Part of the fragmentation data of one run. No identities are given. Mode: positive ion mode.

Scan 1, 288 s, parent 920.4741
- mz[503.1860] = 4
- mz[505.2000] = 61
- mz[833.4428] = 25
- mz[920.4734] = 100

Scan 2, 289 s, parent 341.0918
- mz[88.1102] = 4
- mz[91.0537] = 4
- mz[123.1131] = 1
- mz[143.1171] = 1
- mz[151.0606] = 7
- mz[152.0639] = 6
- mz[165.0856] = 2
- mz[166.0799] = 3
- mz[167.0855] = 1
- mz[168.0492] = 2
- mz[179.1026] = 2
- mz[228.1006] = 8
- mz[229.0372] = 11
- mz[254.1915] = 1
- mz[265.0673] = 4
- mz[341.0951] = 100

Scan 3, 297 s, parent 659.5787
- mz[102.1283] = 12
- mz[263.1968] = 1
- mz[505.4548] = 1
- mz[558.4605] = 3
- mz[560.4602] = 5
- mz[599.3856] = 2
- mz[624.4877] = 1
- mz[659.5810] = 100

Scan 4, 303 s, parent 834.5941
- mz[184.0727] = 11
- mz[363.2898] = 1
- mz[649.5177] = 17
- mz[693.4837] = 2
- mz[776.5278] = 11
- mz[776.5783] = 1
- mz[798.6815] = 1
- mz[834.5974] = 100

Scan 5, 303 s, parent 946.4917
- mz[503.1837] = 3
- mz[531.2165] = 66
- mz[859.4554] = 25
- mz[901.3436] = 16
- mz[946.4913] = 100

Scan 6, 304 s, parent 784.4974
- mz[385.2713] = 3
- mz[599.5012] = 8
- mz[643.4720] = 92
- mz[726.5128] = 4
- mz[784.4926] = 100

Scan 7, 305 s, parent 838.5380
- mz[184.0724] = 4
- mz[385.2749] = 4
- mz[649.5170] = 16
- mz[653.5434] = 6
- mz[695.5017] = 100
- mz[821.5128] = 14
- mz[838.5398] = 81

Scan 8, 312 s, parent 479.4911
- mz[88.1132] = 100
- mz[89.1163] = 24
- mz[479.4938] = 46

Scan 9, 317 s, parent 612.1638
- mz[207.0340] = 17
- mz[223.0658] = 27
- mz[225.0391] = 4
- mz[266.9934] = 4
- mz[267.0096] = 6
- mz[281.0493] = 100
- mz[297.0822] = 49
- mz[299.0625] = 11
- mz[355.0714] = 79
- mz[371.1109] = 5
- mz[373.0838] = 14
- mz[457.0126] = 9
- mz[487.0658] = 13
- mz[517.4783] = 3
- mz[518.4649] = 8
- mz[595.1352] = 24
- mz[610.2215] = 4
- mz[612.1592] = 77

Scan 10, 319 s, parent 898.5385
- mz[670.4883] = 1
- mz[693.4837] = 1
- mz[699.5439] = 1
- mz[715.4682] = 13
- mz[723.5180] = 1
- mz[724.5488] = 1
- mz[811.5003] = 1
- mz[839.4626] = 13
- mz[898.5332] = 100

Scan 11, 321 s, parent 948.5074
- mz[503.1788] = 2
- mz[533.2300] = 66
- mz[861.4684] = 22
- mz[948.5012] = 100

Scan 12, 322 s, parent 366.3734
- mz[88.1136] = 44
- mz[100.1106] = 4
- mz[139.0192] = 6
- mz[201.0464] = 9
- mz[279.0941] = 100
- mz[324.1984] = 5
- mz[331.3289] = 11
- mz[349.3427] = 12
- mz[349.3590] = 6
- mz[366.3748] = 88

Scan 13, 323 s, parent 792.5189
- mz[184.0735] = 6
- mz[310.2766] = 10
- mz[354.2826] = 2
- mz[385.2730] = 51
- mz[601.5228] = 4
- mz[602.5146] = 3
- mz[603.5236] = 23
- mz[607.5086] = 3
- mz[607.5277] = 3
- mz[607.5635] = 2
- mz[651.5120] = 13
- mz[651.5295] = 4
- mz[651.5572] = 4
- mz[707.5812] = 3
- mz[734.5576] = 18
- mz[734.5984] = 8
- mz[792.5259] = 100

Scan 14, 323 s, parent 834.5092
- mz[649.5166] = 73
- mz[693.4844] = 29
- mz[834.5144] = 100

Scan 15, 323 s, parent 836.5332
- mz[184.0723] = 2
- mz[649.5105] = 3
- mz[650.5287] = 4
- mz[651.5299] = 69
- mz[694.4946] = 3
- mz[695.5010] = 41
- mz[778.5317] = 7
- mz[836.5305] = 100

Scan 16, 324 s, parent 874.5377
- mz[513.2306] = 1
- mz[613.5234] = 1
- mz[614.5208] = 3
- mz[669.4633] = 1
- mz[689.6409] = 1
- mz[691.4704] = 18
- mz[787.4449] = 1
- mz[787.4809] = 1
- mz[811.7027] = 1
- mz[815.4601] = 16
- mz[871.7347] = 1
- mz[874.5342] = 100

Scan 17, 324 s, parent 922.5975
- mz[184.0747] = 9
- mz[270.3082] = 1
- mz[431.2563] = 1
- mz[507.1979] = 2
- mz[507.2288] = 8
- mz[531.4856] = 15
- mz[532.4880] = 26
- mz[532.5266] = 1
- mz[643.3456] = 1
- mz[691.4610] = 1
- mz[723.5109] = 1
- mz[723.5338] = 1
- mz[723.5612] = 2
- mz[835.4366] = 4
- mz[835.4646] = 5
- mz[835.5551] = 1
- mz[862.4210] = 1
- mz[862.4832] = 2
- mz[919.6439] = 2
- mz[922.5916] = 100

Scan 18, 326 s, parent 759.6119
- mz[184.0738] = 37
- mz[519.4813] = 3
- mz[618.4666] = 8
- mz[700.4524] = 4
- mz[701.5587] = 100
- mz[716.4258] = 4

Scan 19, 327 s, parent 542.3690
- mz[59.0645] = 3
- mz[196.9759] = 8
- mz[222.9939] = 8
- mz[225.0074] = 47
- mz[235.0310] = 16
- mz[240.9995] = 12
- mz[243.0173] = 9
- mz[253.0410] = 21
- mz[413.2898] = 7
- mz[469.3814] = 7
- mz[482.3261] = 10
- mz[495.2989] = 21
- mz[507.3389] = 100
- mz[524.3557] = 10
- mz[525.3435] = 5
- mz[542.3737] = 75

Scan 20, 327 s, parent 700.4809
- mz[146.9820] = 1
- mz[310.3210] = 2
- mz[495.4447] = 5
- mz[517.4100] = 14
- mz[641.3865] = 1
- mz[641.4164] = 20
- mz[700.4835] = 100

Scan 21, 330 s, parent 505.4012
- mz[59.0631] = 39
- mz[81.0695] = 2
- mz[84.0812] = 1
- mz[115.0782] = 2
- mz[115.0866] = 2
- mz[123.1130] = 3
- mz[123.1245] = 6
- mz[150.0254] = 2
- mz[366.3282] = 4
- mz[392.2787] = 2
- mz[431.3568] = 3
- mz[432.3799] = 28
- mz[470.3843] = 2
- mz[505.3947] = 100

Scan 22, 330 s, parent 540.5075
- mz[59.0616] = 29
- mz[88.1093] = 4
- mz[88.1132] = 9
- mz[100.1154] = 4
- mz[123.0837] = 4
- mz[327.2049] = 7
- mz[332.1676] = 11
- mz[439.2191] = 17
- mz[486.7386] = 13
- mz[487.2557] = 13
- mz[519.4910] = 5
- mz[540.5093] = 100

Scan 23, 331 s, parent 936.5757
- mz[184.0729] = 8
- mz[751.5644] = 49
- mz[878.5668] = 100
- mz[936.5828] = 55

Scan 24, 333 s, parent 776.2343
- mz[149.0437] = 3
- mz[184.0755] = 9
- mz[207.0311] = 2
- mz[221.0834] = 2
- mz[223.0632] = 5
- mz[267.0003] = 9
- mz[281.0517] = 15
- mz[297.0761] = 6
- mz[326.9698] = 2
- mz[341.0149] = 17
- mz[355.0707] = 36
- mz[355.0923] = 6
- mz[371.1012] = 35
- mz[385.2621] = 1
- mz[389.1030] = 5
- mz[415.0423] = 4
- mz[429.0898] = 20
- mz[429.1257] = 2
- mz[445.1220] = 21
- mz[503.0940] = 4
- mz[503.1141] = 10
- mz[519.1270] = 4
- mz[519.4957] = 1
- mz[571.4728] = 4
- mz[591.3453] = 1
- mz[591.3727] = 1
- mz[591.5169] = 1
- mz[593.4368] = 5
- mz[593.4635] = 6
- mz[635.5068] = 2
- mz[661.6123] = 4
- mz[717.4475] = 20
- mz[717.4731] = 2
- mz[741.1871] = 8
- mz[741.2250] = 2
- mz[776.2310] = 100

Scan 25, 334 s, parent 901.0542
- mz[513.2347] = 3
- mz[695.5024] = 6
- mz[717.4839] = 100
- mz[718.4908] = 18
- mz[841.4752] = 70
- mz[842.4821] = 17
- mz[901.0479] = 11

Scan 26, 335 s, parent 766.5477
- mz[577.5186] = 100
- mz[623.5023] = 41
- mz[749.5187] = 14
- mz[766.5472] = 26

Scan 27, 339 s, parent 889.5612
- mz[184.0737] = 10
- mz[550.3267] = 3
- mz[627.5361] = 3
- mz[628.5330] = 6
- mz[629.5391] = 17
- mz[704.5649] = 12
- mz[717.4858] = 12
- mz[841.4730] = 12
- mz[872.3834] = 6
- mz[878.5618] = 100
- mz[879.5698] = 9
- mz[880.5724] = 9
- mz[881.5747] = 9
- mz[882.5878] = 3
- mz[889.5674] = 38

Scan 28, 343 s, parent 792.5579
- mz[184.0724] = 15
- mz[603.5338] = 43
- mz[649.5183] = 5
- mz[651.5311] = 5
- mz[734.5701] = 2
- mz[775.5462] = 4
- mz[792.5530] = 100

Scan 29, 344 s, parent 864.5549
- mz[170.0564] = 2
- mz[184.0717] = 1
- mz[522.5102] = 2
- mz[651.5306] = 18
- mz[652.5300] = 4
- mz[678.5493] = 2
- mz[679.5548] = 6
- mz[695.5023] = 45
- mz[723.5242] = 4
- mz[806.5617] = 9
- mz[846.6160] = 4
- mz[847.5645] = 7
- mz[864.5569] = 100

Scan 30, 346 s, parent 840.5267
- mz[651.5339] = 69
- mz[652.5382] = 4
- mz[653.5399] = 27
- mz[654.5401] = 17
- mz[655.5449] = 57
- mz[697.5107] = 15
- mz[698.5150] = 15
- mz[699.5202] = 100
- mz[782.5499] = 6
- mz[823.5502] = 12

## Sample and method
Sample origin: Mus musculus
Health: diabetic
Enos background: +/+
Genotype: db/db
Material: retina
Study: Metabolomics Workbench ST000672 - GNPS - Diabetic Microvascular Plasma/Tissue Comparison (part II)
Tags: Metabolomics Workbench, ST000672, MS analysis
